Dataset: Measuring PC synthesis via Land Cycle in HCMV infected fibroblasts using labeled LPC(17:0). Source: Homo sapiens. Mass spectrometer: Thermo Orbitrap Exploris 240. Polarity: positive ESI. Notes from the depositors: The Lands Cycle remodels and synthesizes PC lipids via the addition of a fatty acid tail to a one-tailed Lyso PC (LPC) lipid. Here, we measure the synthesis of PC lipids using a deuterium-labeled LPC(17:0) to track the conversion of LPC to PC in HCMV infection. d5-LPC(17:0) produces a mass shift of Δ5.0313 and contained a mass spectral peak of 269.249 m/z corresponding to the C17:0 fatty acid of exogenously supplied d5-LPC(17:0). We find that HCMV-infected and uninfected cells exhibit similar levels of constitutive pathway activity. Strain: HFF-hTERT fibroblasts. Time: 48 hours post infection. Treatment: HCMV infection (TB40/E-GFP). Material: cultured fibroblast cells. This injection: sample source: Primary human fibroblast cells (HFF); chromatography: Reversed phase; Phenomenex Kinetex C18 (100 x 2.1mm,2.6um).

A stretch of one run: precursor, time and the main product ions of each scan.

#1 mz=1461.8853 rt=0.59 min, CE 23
mz: 202.0893; 229.1999; 278.7879; 358.2997; 387.3898; 435.8898; 494.0067; 546.7059; 579.0179
relative abundance: 1000; 684; 688; 628; 600; 648; 688; 765; 648

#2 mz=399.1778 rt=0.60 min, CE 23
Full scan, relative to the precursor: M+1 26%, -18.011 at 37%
mz: 74.9506; 125.9880; 228.9641; 399.1776
relative abundance: 24; 22; 28; 1000

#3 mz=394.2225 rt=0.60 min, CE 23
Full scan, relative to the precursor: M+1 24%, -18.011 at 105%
mz: 58.9067; 63.0867; 74.9777; 92.0884; 198.8033; 216.1086; 295.2298; 320.3113; 333.9694; 339.0813
relative abundance: 902; 969; 1000; 872; 841; 888; 928; 881; 935; 809

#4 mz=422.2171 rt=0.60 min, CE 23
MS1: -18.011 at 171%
mz: 171.4504; 178.0703; 191.4881; 262.1537; 286.2159
relative abundance: 783; 793; 1000; 852; 859

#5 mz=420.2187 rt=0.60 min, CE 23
mz: 81.8952; 115.9732; 116.8448; 241.8811; 306.8735; 319.7460; 342.3737; 359.0265; 398.0733
relative abundance: 767; 811; 836; 1000; 932; 971; 736; 970; 906

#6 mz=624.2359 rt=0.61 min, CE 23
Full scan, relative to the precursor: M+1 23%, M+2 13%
mz: 104.0291; 105.8676; 138.8763; 228.9624; 358.8272; 443.7050
relative abundance: 585; 670; 689; 1000; 683; 660

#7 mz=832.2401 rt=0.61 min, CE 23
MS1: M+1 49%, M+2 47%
mz: 107.9670; 228.9648; 281.0510; 299.0620; 309.7105; 355.0693; 359.0293; 415.0359; 429.0890; 651.3277
relative abundance: 172; 178; 218; 374; 130; 1000; 138; 130; 235; 131

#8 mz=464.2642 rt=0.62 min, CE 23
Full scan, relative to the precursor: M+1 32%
mz: 104.0394; 107.0044; 261.8326; 308.9878; 330.1530
relative abundance: 822; 844; 798; 801; 1000

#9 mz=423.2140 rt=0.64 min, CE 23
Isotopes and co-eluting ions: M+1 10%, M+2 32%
mz: 50.0157; 52.9599; 109.9392; 112.0392; 222.0069; 308.7773; 325.3079; 386.1215; 410.1031; 423.2140
relative abundance: 60; 58; 70; 58; 57; 65; 60; 66; 64; 1000

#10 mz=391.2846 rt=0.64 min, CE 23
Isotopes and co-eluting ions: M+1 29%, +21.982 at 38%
mz: 51.5490; 91.7063; 94.3201; 94.8120; 95.4355; 125.1005; 315.5335
relative abundance: 795; 863; 886; 926; 1000; 820; 923

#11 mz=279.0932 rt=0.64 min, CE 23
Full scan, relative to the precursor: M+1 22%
mz: 82.0493; 213.8185; 258.8102; 279.0930
relative abundance: 41; 44; 59; 1000

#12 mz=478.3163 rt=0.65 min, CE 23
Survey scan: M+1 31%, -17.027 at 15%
mz: 128.0456; 129.9151; 201.9936; 217.1730; 228.9619; 332.1236
relative abundance: 895; 931; 814; 941; 1000; 814

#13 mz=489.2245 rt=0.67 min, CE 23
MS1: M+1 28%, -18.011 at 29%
mz: 119.9584; 227.2293; 480.0779; 489.2250
relative abundance: 48; 51; 60; 1000

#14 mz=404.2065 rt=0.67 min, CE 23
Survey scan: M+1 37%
mz: 87.9052; 147.9688; 163.9594; 280.3294
relative abundance: 793; 795; 1000; 832

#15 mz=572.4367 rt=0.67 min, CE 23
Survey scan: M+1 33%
mz: 133.0857; 215.9425; 331.6966; 496.1129; 566.9418
relative abundance: 801; 712; 879; 783; 1000

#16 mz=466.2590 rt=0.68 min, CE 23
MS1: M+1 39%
mz: 78.9398; 98.9196; 131.1388; 197.8334; 228.9663; 232.9677; 264.1883; 332.9067; 386.0285
relative abundance: 811; 847; 828; 853; 1000; 881; 782; 766; 957

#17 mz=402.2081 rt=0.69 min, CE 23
mz: 50.9687; 220.0245; 235.0841; 351.1392
relative abundance: 853; 1000; 919; 1000

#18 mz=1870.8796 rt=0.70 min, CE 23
mz: 202.0893; 228.9658; 252.0146; 264.5196; 432.5798; 976.9528; 1064.4099; 1747.5996
relative abundance: 344; 1000; 198; 221; 227; 250; 206; 209

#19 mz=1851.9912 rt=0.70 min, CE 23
mz: 160.1384; 228.9661; 259.4349; 430.5186; 719.6851; 1299.6194; 1799.7378
relative abundance: 187; 1000; 183; 189; 219; 218; 210

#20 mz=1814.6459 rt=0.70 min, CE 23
mz: 194.6370; 196.2200; 262.6349; 279.1609; 426.8640; 552.5429; 620.7820; 705.7081; 1796.3071; 1808.6708
relative abundance: 891; 792; 809; 803; 813; 750; 754; 839; 923; 1000

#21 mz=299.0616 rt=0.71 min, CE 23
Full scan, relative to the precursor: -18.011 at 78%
mz: 114.8447; 158.1734; 161.0637; 225.1270; 228.9699; 235.9334
relative abundance: 474; 501; 538; 1000; 653; 675

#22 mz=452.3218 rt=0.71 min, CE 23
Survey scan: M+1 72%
mz: 71.0781; 87.0597; 134.1786; 207.7582; 308.9458; 412.7698
relative abundance: 895; 806; 864; 1000; 931; 933

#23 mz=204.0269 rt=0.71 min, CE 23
mz: 186.9012; 204.0270
relative abundance: 103; 1000

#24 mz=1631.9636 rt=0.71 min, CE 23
mz: 202.0893; 219.5096; 1186.4344; 1430.1384
relative abundance: 1000; 587; 649; 855

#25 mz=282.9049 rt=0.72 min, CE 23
mz: 107.0878; 142.8256
relative abundance: 1000; 975

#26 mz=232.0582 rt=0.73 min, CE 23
mz: 60.4242; 62.9385; 75.4997; 89.3720; 93.5991; 106.9532; 108.7248; 232.0581
relative abundance: 205; 199; 172; 188; 178; 204; 171; 1000

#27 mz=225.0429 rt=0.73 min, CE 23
mz: 103.9164; 153.0778; 175.9865; 225.0431
relative abundance: 244; 368; 273; 1000

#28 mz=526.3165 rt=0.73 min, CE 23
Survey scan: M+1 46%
mz: 58.7983; 61.8670; 83.5117; 84.4741; 85.2908; 135.2602; 137.1198; 137.6688; 228.9646; 350.6241
relative abundance: 754; 766; 874; 824; 807; 799; 909; 742; 1000; 756

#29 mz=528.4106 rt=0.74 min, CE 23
mz: 64.9987; 76.0673; 202.0894; 209.2594; 348.7079; 352.2729; 485.9495
relative abundance: 509; 558; 1000; 549; 536; 495; 557

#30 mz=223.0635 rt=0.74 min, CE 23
mz: 148.1331; 202.0896; 217.1392; 223.0637
relative abundance: 120; 272; 128; 1000

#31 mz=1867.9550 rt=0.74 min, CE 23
mz: 183.9273; 188.0149; 227.9334; 228.7526; 243.0745; 270.4170; 407.3819; 861.6664; 1747.0339
relative abundance: 889; 837; 847; 892; 810; 847; 835; 934; 1000

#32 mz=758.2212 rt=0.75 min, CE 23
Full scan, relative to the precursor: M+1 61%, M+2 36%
mz: 202.0892; 221.0847; 281.0515; 295.1037; 299.0615; 355.0696; 359.0284; 415.0371; 429.0881; 503.1061
relative abundance: 130; 146; 279; 142; 1000; 386; 368; 389; 611; 391

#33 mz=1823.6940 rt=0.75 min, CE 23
mz: 228.9677; 230.9408; 264.6376; 282.3452; 287.3316; 519.9664; 603.5291; 628.1177; 1176.1890; 1739.1361
relative abundance: 1000; 525; 526; 661; 655; 592; 630; 519; 548; 716

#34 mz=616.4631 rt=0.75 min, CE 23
mz: 82.9314; 94.8708; 115.0890; 221.8304; 228.9685; 434.1101
relative abundance: 550; 592; 583; 723; 1000; 649

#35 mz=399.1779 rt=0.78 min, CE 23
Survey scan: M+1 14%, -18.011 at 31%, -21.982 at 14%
mz: 126.9682; 167.0480; 202.0776; 228.9639; 230.9319; 251.1959; 344.8221; 359.7636; 362.9536; 399.1778
relative abundance: 25; 18; 112; 39; 21; 22; 27; 23; 23; 1000

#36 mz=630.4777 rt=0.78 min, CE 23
mz: 67.9404; 87.9821; 187.0340; 202.0776; 220.0564; 226.7797; 228.9593; 276.3014; 344.3133; 511.5377
relative abundance: 182; 169; 172; 1000; 162; 167; 568; 157; 169; 173

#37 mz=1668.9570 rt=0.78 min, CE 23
mz: 202.0783; 206.7586; 229.4143; 470.4259; 538.6336; 568.1846; 569.2882; 624.3091; 952.7863; 1173.1050
relative abundance: 1000; 264; 250; 247; 276; 261; 273; 260; 281; 291

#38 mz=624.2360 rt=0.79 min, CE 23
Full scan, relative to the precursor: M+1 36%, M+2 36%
mz: 86.0295; 120.1322; 121.9978; 202.0771; 293.7165; 310.2899; 517.9410
relative abundance: 197; 175; 188; 1000; 203; 179; 196

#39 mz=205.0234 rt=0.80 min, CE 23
mz: 59.8902; 88.9783; 179.9604; 202.0778; 205.0234
relative abundance: 77; 75; 71; 388; 1000

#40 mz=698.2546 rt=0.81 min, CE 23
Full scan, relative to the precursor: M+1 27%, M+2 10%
mz: 178.2003; 228.9650; 239.0945; 295.1049; 349.9356; 369.1212; 390.8199; 452.8165; 476.4641; 620.8830
relative abundance: 666; 906; 1000; 809; 658; 824; 698; 679; 688; 720

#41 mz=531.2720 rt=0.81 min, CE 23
mz: 75.9259; 187.0957; 311.7919; 316.3350; 393.0116; 531.2716
relative abundance: 233; 253; 228; 253; 227; 1000

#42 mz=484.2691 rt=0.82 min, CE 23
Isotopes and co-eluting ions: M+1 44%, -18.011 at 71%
mz: 52.0178; 200.1210; 228.9591; 393.2294; 427.4445; 457.2368; 484.2754
relative abundance: 243; 276; 323; 249; 257; 270; 1000

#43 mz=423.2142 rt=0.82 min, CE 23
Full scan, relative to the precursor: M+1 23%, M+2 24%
mz: 84.8705; 99.8728; 128.9389; 131.1750; 138.8883; 180.7932; 228.9677; 251.1741; 296.2297; 423.2139
relative abundance: 60; 60; 57; 55; 61; 60; 70; 59; 60; 1000

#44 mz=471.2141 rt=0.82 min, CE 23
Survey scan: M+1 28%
mz: 71.0385; 73.9320; 131.1716; 191.9867; 311.2243; 471.2129
relative abundance: 172; 161; 161; 140; 163; 1000

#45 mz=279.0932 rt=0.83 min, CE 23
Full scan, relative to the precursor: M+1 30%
mz: 59.9395; 66.9812; 78.9376; 99.1121; 108.0042; 158.1042; 163.1573; 228.9656; 279.0933
relative abundance: 45; 48; 40; 42; 38; 44; 40; 63; 1000

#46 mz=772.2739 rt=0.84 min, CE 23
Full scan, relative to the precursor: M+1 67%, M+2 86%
mz: 80.9481; 155.8582; 160.1676; 573.0915
relative abundance: 1000; 722; 608; 650

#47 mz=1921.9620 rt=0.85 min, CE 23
mz: 202.0892; 225.5960; 227.5990; 343.2720; 356.3017; 850.4155; 1018.2877; 1387.6240
relative abundance: 1000; 730; 770; 631; 657; 700; 751; 738

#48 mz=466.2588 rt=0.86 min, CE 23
mz: 67.0275; 129.1290; 130.8986; 249.7670; 312.9579; 357.9990; 455.4988
relative abundance: 839; 1000; 745; 837; 954; 839; 925

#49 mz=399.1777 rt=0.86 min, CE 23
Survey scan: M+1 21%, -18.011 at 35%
mz: 65.0133; 189.1861; 268.2406; 371.8831; 387.7448
relative abundance: 980; 831; 807; 840; 1000

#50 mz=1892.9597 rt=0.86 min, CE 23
mz: 172.4360; 175.8297; 468.8477; 519.5853; 529.2822; 561.1360; 1230.1892
relative abundance: 851; 791; 973; 875; 802; 872; 1000

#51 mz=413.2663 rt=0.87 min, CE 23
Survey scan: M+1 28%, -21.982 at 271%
mz: 100.0603; 104.0643; 212.8629; 310.8669; 348.9427; 413.2661
relative abundance: 113; 110; 139; 146; 156; 1000

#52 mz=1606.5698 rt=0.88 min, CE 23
mz: 202.0892; 206.1146; 228.9588; 228.9742; 493.6965; 650.7924; 793.5276; 1064.8276; 1184.5935; 1514.7568
relative abundance: 413; 388; 1000; 567; 320; 332; 323; 304; 366; 364

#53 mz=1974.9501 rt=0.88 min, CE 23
mz: 178.5579; 180.3371; 202.0894; 230.1792; 273.7104; 306.2835; 924.6262
relative abundance: 687; 628; 1000; 739; 713; 611; 656

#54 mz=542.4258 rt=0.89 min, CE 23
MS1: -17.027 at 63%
mz: 217.0803; 220.2011; 228.9642; 265.0405; 312.3903; 508.2459; 524.5709
relative abundance: 800; 844; 900; 952; 910; 902; 1000

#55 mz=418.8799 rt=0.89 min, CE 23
mz: 80.1151; 88.9782; 103.0337; 202.8560; 223.9206; 225.2009
relative abundance: 988; 857; 1000; 812; 958; 973

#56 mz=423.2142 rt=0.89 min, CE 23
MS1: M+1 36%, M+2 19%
mz: 51.2544; 53.5576; 68.4351; 75.0686; 138.3646; 267.8906; 272.3026
relative abundance: 888; 857; 853; 988; 958; 831; 1000

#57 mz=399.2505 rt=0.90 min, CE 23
mz: 75.0093; 75.0850; 169.1943; 204.9036
relative abundance: 774; 896; 874; 1000

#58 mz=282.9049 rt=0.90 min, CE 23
mz: 51.0573; 142.1098; 162.1773; 202.0894
relative abundance: 469; 484; 503; 1000

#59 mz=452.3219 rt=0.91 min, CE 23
mz: 88.9783; 109.9320; 173.1162; 185.0016; 212.8109; 345.0518
relative abundance: 1000; 709; 705; 766; 715; 703

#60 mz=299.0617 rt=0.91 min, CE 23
mz: 50.5629; 51.7217; 52.8169; 55.6771; 56.1791; 62.5265; 65.6546; 109.5676; 112.2003; 225.1270
relative abundance: 437; 444; 451; 448; 428; 441; 418; 436; 446; 1000

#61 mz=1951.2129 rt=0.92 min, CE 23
mz: 159.5536; 228.9663; 251.4252; 586.8611; 929.5213; 1110.9353; 1393.0449; 1895.8035
relative abundance: 178; 1000; 182; 184; 181; 192; 206; 241

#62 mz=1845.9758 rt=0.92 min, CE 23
mz: 160.4793; 177.3604; 202.0660; 292.9794; 331.0696; 339.9781; 347.7614; 425.1757; 615.1090
relative abundance: 611; 598; 1000; 523; 684; 532; 605; 586; 639

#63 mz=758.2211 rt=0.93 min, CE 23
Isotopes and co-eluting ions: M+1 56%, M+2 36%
mz: 149.0449; 221.0843; 239.0955; 281.0512; 299.0616; 355.0696; 359.0288; 415.0367; 429.0885; 503.1070
relative abundance: 150; 153; 208; 460; 1000; 625; 378; 544; 519; 483

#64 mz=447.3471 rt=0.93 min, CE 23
mz: 57.0533; 64.9012; 142.0753; 154.8146; 429.1463
relative abundance: 813; 956; 810; 801; 1000

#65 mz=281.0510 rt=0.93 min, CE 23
mz: 51.0370; 61.9377; 202.0892; 251.0460; 281.0516
relative abundance: 344; 369; 685; 406; 1000

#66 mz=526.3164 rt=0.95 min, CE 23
mz: 88.9779; 99.0808; 218.0314; 472.8763
relative abundance: 1000; 619; 845; 693

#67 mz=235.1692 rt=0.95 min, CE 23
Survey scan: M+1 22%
mz: 70.0664; 75.9845; 125.9917; 150.9063; 235.1690
relative abundance: 10; 10; 10; 9; 1000

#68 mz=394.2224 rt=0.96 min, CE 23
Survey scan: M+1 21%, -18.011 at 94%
mz: 66.9080; 66.9849; 68.0561; 87.1047; 109.8639; 122.8514; 126.9806; 163.8514; 228.9634; 240.2453
relative abundance: 685; 626; 629; 643; 1000; 673; 625; 630; 744; 690

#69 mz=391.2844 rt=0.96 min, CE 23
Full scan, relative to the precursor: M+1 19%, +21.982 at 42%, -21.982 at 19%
mz: 77.9937; 88.0593; 185.1223; 217.0225; 228.9572; 228.9726
relative abundance: 281; 332; 283; 271; 543; 1000

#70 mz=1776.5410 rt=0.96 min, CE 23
mz: 214.2890; 228.9615; 304.4799; 413.1545; 624.3083; 938.4351; 1143.7268; 1427.9241
relative abundance: 793; 1000; 863; 895; 960; 769; 829; 885

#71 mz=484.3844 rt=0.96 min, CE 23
mz: 107.1196; 183.0591; 202.0893; 348.8217; 440.3676
relative abundance: 626; 563; 1000; 637; 629

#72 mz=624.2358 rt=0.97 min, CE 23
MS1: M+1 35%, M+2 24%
mz: 88.9776; 202.0893; 228.9697; 456.8583
relative abundance: 467; 1000; 684; 522

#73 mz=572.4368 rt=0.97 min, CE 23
mz: 63.8039; 65.5541; 102.4649; 124.9042; 126.1955; 128.1649; 227.4844; 261.5032; 311.6064; 384.3645
relative abundance: 955; 820; 960; 882; 850; 832; 845; 1000; 886; 898

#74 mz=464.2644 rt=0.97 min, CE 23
mz: 74.3184; 81.5744; 82.3362; 128.4375; 156.5548; 162.7292; 188.8221; 226.7610; 428.9713; 437.5487
relative abundance: 1000; 845; 852; 909; 918; 849; 962; 837; 851; 919

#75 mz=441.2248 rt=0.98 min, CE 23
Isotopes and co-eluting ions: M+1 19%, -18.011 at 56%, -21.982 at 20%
mz: 60.9420; 88.9786; 140.0689; 441.2247
relative abundance: 34; 35; 34; 1000

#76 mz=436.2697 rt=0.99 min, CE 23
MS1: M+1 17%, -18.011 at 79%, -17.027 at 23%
mz: 52.0243; 82.8924; 101.9069; 134.9612; 212.9668; 295.7540; 368.3914; 380.3700; 384.8347
relative abundance: 840; 840; 1000; 959; 900; 809; 875; 855; 856

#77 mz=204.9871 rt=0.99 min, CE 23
mz: 88.9783; 167.0144; 204.9870
relative abundance: 234; 139; 1000

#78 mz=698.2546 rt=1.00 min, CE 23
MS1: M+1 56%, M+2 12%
mz: 88.9781; 221.0846; 295.1039; 327.3534; 568.6565; 636.4487
relative abundance: 1000; 979; 955; 713; 774; 718

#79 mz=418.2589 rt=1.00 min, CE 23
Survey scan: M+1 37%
mz: 50.9590; 265.3191; 305.0315; 404.3119
relative abundance: 940; 866; 1000; 822

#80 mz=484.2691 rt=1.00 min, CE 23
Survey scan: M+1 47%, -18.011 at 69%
mz: 55.0034; 60.9215; 65.0153; 71.9443; 101.8615; 145.8180; 228.9656; 460.4358; 484.2745
relative abundance: 177; 196; 227; 217; 196; 172; 1000; 186; 707

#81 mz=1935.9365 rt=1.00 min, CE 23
mz: 202.0894; 209.4043; 250.8609; 1284.4799; 1325.5481; 1571.9117; 1929.7823
relative abundance: 1000; 562; 495; 574; 622; 611; 642

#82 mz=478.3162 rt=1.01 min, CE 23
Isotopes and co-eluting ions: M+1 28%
mz: 56.0344; 112.8875; 114.9678; 160.1984; 202.0659; 228.9676; 368.8828
relative abundance: 492; 423; 484; 470; 1000; 548; 454

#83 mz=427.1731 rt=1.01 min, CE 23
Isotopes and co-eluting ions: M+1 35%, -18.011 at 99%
mz: 60.8875; 89.8891; 325.9499; 427.1730
relative abundance: 208; 196; 204; 1000

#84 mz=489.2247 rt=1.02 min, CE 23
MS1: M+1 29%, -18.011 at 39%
mz: 174.9386; 202.0776; 270.8802; 313.8353; 319.9988; 325.2102; 405.6872; 452.8715; 489.2253
relative abundance: 57; 330; 60; 57; 54; 52; 55; 49; 1000

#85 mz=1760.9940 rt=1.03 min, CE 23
mz: 202.0781; 267.7065; 471.3981; 790.5756; 1136.0791; 1175.0474
relative abundance: 1000; 182; 190; 209; 209; 240

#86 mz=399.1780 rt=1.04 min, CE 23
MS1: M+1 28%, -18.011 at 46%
mz: 97.8538; 145.1087; 156.0782; 171.1182; 202.0779; 203.0814; 228.9650; 256.1138; 399.1778
relative abundance: 21; 20; 20; 20; 93; 30; 23; 20; 1000

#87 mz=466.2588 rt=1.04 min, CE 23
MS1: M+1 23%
mz: 60.0155; 82.9659; 165.9213; 202.0775; 246.2392
relative abundance: 163; 194; 204; 1000; 183

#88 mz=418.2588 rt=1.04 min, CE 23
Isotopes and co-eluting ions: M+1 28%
mz: 88.9782; 103.9027; 153.0187; 202.0777; 231.7366; 248.2540; 305.0776; 310.2354
relative abundance: 176; 130; 151; 1000; 148; 174; 140; 138

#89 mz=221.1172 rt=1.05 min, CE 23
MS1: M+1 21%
mz: 90.9765; 104.0897; 202.0780; 221.1173
relative abundance: 194; 40; 275; 1000

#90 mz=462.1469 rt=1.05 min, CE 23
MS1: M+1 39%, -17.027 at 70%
mz: 68.9063; 95.0160; 202.0775; 203.0821
relative abundance: 141; 160; 1000; 174

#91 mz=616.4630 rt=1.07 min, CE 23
mz: 81.0069; 104.0980; 152.8462; 224.7665; 228.9663; 306.8088; 428.2408; 442.0909; 448.1871; 480.4020
relative abundance: 181; 183; 195; 182; 1000; 175; 179; 178; 208; 186

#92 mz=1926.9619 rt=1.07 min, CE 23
mz: 189.6852; 198.9935; 217.3263; 317.4266; 354.1780; 355.5509; 399.3826; 492.4063; 1235.6251; 1436.5964
relative abundance: 774; 839; 849; 797; 924; 816; 1000; 845; 877; 884

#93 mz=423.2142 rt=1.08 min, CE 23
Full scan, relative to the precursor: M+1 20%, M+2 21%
mz: 53.9466; 73.9360; 88.9783; 132.1467; 142.8164; 169.8465; 220.0064; 414.8780; 423.2137
relative abundance: 54; 55; 68; 69; 52; 66; 57; 59; 1000

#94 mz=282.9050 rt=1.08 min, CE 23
mz: 104.0393; 192.1067; 201.0703; 202.0895; 228.9633
relative abundance: 443; 491; 554; 893; 1000

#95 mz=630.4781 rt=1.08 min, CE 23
mz: 100.1956; 128.0237; 133.7344; 154.4698; 374.5061; 514.4476
relative abundance: 790; 805; 938; 865; 758; 1000

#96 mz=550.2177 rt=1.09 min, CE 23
mz: 74.8787; 83.1166; 157.9317; 202.0895; 399.0032; 461.4617; 513.3682
relative abundance: 589; 496; 580; 1000; 560; 499; 525

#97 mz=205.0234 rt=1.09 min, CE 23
mz: 88.9784; 205.0232
relative abundance: 126; 1000

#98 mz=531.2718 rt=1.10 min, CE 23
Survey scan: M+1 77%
mz: 80.9866; 88.9779; 132.0735; 208.8973; 228.9602; 268.2172; 456.9991; 531.2700
relative abundance: 196; 245; 210; 189; 220; 183; 250; 1000

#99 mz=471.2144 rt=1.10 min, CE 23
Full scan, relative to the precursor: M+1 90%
mz: 54.0329; 67.0361; 278.0652; 300.9450; 388.4118; 421.5142; 471.2139
relative abundance: 163; 175; 172; 136; 151; 155; 1000

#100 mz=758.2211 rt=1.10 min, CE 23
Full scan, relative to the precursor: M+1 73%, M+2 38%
mz: 221.0849; 239.0954; 281.0512; 299.0617; 341.0188; 355.0689; 359.0291; 415.0366; 429.0877; 503.1071
relative abundance: 200; 169; 354; 1000; 155; 399; 378; 378; 601; 572
